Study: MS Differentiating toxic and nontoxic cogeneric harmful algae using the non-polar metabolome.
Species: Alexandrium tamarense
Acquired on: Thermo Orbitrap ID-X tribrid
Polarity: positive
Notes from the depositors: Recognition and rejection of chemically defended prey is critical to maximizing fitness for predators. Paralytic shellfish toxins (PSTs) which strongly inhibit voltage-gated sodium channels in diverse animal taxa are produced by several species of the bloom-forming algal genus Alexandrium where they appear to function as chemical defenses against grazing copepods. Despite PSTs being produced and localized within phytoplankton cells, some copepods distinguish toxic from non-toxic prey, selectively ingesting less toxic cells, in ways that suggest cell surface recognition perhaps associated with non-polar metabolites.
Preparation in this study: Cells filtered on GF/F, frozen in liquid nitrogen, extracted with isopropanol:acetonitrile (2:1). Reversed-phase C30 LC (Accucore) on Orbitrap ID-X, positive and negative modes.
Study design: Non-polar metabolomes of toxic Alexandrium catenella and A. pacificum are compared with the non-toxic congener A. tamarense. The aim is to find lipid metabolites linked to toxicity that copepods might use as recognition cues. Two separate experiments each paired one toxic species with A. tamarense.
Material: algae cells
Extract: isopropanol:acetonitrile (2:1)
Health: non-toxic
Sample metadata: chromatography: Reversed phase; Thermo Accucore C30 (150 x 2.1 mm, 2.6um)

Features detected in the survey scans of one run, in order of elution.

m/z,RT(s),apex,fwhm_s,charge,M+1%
1483.079,232,9.6e5,4,-,-
1502.174,232,8.5e5,4,-,-
764.544,233,1.6e6,3,-,-
744.599,233,2.5e6,4,1,36
1481.069,233,2.2e6,4,1,126
602.478,233,1.9e6,6,-,-
1485.067,233,1.3e6,2,-,-
728.567,233,1.2e6,3,-,-
782.593,233,7.6e5,2,-,-
1470.065,233,6.4e5,3,-,-
173.449,234,2.2e6,8,-,-
643.472,234,1.8e6,4,1,49
1338.984,234,7.8e5,3,-,-
783.597,234,6.8e5,3,-,-
333.242,234,2.5e6,4,1,32
768.578,234,1.8e6,3,1,51
726.531,234,1.2e6,4,1,53
738.507,234,6.4e5,3,-,-
1343.940,235,2.4e6,4,1,98
622.504,235,1.6e6,5,1,46
573.488,235,1.3e6,4,-,-
852.677,235,1.1e6,3,1,53
349.237,235,1.3e6,4,-,-
699.439,235,1.1e6,3,1,65
939.512,235,7.8e5,3,1,79
588.499,236,2.9e6,4,1,49
705.520,236,1.3e6,4,1,40
726.588,236,1.1e6,4,1,56
627.460,236,1.0e6,7,-,-
570.488,236,8.0e5,3,-,-
745.502,236,7.3e5,3,1,53
768.562,237,3.0e6,5,1,46
765.541,237,1.1e6,8,1,50
624.499,237,1.1e6,4,1,35
734.593,237,8.0e5,3,1,52
816.635,237,7.2e5,5,1,54
644.546,237,6.5e5,6,-,-
728.604,237,7.1e5,6,1,70
862.604,237,6.0e5,4,1,54
982.646,238,3.1e6,5,1,67
839.528,238,1.9e6,4,1,52
383.331,238,7.0e5,3,1,26
471.404,238,6.7e5,5,-,-
644.492,238,1.9e6,6,1,37
516.462,238,8.2e5,4,1,31
488.431,238,7.0e5,4,1,33
650.536,239,7.1e5,7,-,-
624.520,239,1.0e6,5,1,43
676.551,239,8.1e5,15,-,-
774.549,239,7.1e5,5,1,37
470.504,240,3.7e6,5,1,37
447.429,240,1.7e6,5,1,28
498.536,240,1.6e6,4,1,32
936.991,240,1.1e6,4,-,-
799.534,240,6.7e5,4,-,-
794.578,240,3.9e6,4,1,40
882.615,240,1.7e6,4,1,47
469.484,240,1.6e6,5,1,31
1061.922,240,1.6e6,3,1,87
937.994,240,1.1e6,3,1,20
653.476,240,1.0e6,6,1,43
1083.904,240,8.5e5,4,1,81
1219.909,240,7.9e5,4,1,101
714.507,240,7.6e5,5,1,49
659.465,241,4.6e6,4,1,47
682.541,241,3.0e6,6,1,50
985.891,241,1.6e6,4,1,67
941.527,241,1.0e6,4,1,81
522.597,241,8.6e5,4,1,40
1192.754,241,8.6e5,4,1,90
1035.906,241,8.5e5,4,1,83
632.492,241,8.5e5,5,1,46
375.253,241,6.8e5,11,-,-
561.451,242,2.0e6,4,1,40
822.586,242,1.4e6,4,-,-
860.588,242,1.3e6,4,1,68
1007.873,242,1.2e6,4,1,65
637.483,242,1.2e6,4,1,55
543.441,242,1.1e6,4,1,40
649.518,242,7.5e5,3,-,-
633.449,242,2.7e6,4,1,44
815.724,242,1.8e6,6,1,53
656.525,242,1.4e6,5,1,45
633.507,242,1.3e6,6,1,25
660.520,242,1.3e6,4,-,-
575.504,242,1.2e6,4,1,27
1143.878,242,1.1e6,4,1,99
754.583,242,8.0e5,4,-,-
842.651,242,7.5e5,3,1,63
285.242,242,6.3e5,4,-,-
1193.893,242,6.2e5,3,1,110
611.467,242,6.0e5,5,1,41
744.562,243,2.4e6,4,1,55
675.534,243,1.5e6,4,1,41
808.651,243,1.5e6,3,1,37
606.509,243,1.3e6,4,1,38
656.583,243,9.7e5,8,1,52
658.508,243,1.6e6,4,1,34
631.491,243,1.0e6,4,-,-
913.586,243,8.2e5,4,1,52
